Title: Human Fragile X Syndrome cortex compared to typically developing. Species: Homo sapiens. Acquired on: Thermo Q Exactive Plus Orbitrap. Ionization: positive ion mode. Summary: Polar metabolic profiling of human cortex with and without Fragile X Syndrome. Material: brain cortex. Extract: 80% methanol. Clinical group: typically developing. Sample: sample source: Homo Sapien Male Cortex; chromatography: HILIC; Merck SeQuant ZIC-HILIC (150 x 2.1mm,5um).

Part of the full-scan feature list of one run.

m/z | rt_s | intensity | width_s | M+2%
252.163 | 796 | 6.5e4 | 14 | -
175.104 | 798 | 1.4e5 | 19 | -
81.070 | 798 | 5.6e4 | 13 | -
253.216 | 798 | 4.5e4 | 12 | -
122.076 | 799 | 3.0e5 | 29 | -
933.608 | 799 | 2.2e5 | 7 | -
714.474 | 799 | 1.1e5 | 28 | -
175.135 | 799 | 1.1e5 | 25 | -
175.043 | 799 | 6.7e4 | 25 | -
85.076 | 799 | 5.0e4 | 20 | -
175.107 | 800 | 1.5e5 | 30 | -
175.144 | 800 | 1.3e5 | 22 | -
659.670 | 800 | 1.1e5 | 10 | -
260.171 | 802 | 3.6e5 | 30 | -
222.112 | 802 | 4.3e4 | 10 | -
769.057 | 803 | 1.0e5 | 16 | -
164.128 | 803 | 4.5e4 | 13 | -
612.622 | 805 | 8.3e4 | 19 | -
118.091 | 805 | 5.7e4 | 12 | -
184.073 | 806 | 5.8e4 | 115 | -
127.087 | 808 | 4.8e4 | 7 | -
659.901 | 809 | 1.2e5 | 19 | -
988.584 | 809 | 7.9e4 | 13 | -
150.058 | 809 | 6.9e4 | 104 | -
143.154 | 809 | 3.6e4 | 12 | -
714.975 | 811 | 5.1e4 | 19 | -
659.978 | 812 | 1.4e5 | 16 | -
933.996 | 812 | 7.6e4 | 23 | -
933.553 | 812 | 6.2e4 | 18 | -
212.105 | 812 | 5.2e4 | 32 | -
158.083 | 815 | 1.2e5 | 16 | -
180.067 | 815 | 3.6e4 | 10 | -
125.020 | 819 | 3.4e4 | 9 | -
177.958 | 821 | 4.0e4 | 9 | -
122.071 | 822 | 5.1e4 | 19 | -
172.146 | 822 | 3.6e4 | 13 | -
180.138 | 822 | 3.3e4 | 10 | -
659.670 | 824 | 8.5e4 | 20 | -
137.025 | 824 | 4.7e4 | 32 | -
144.113 | 824 | 4.0e4 | 7 | -
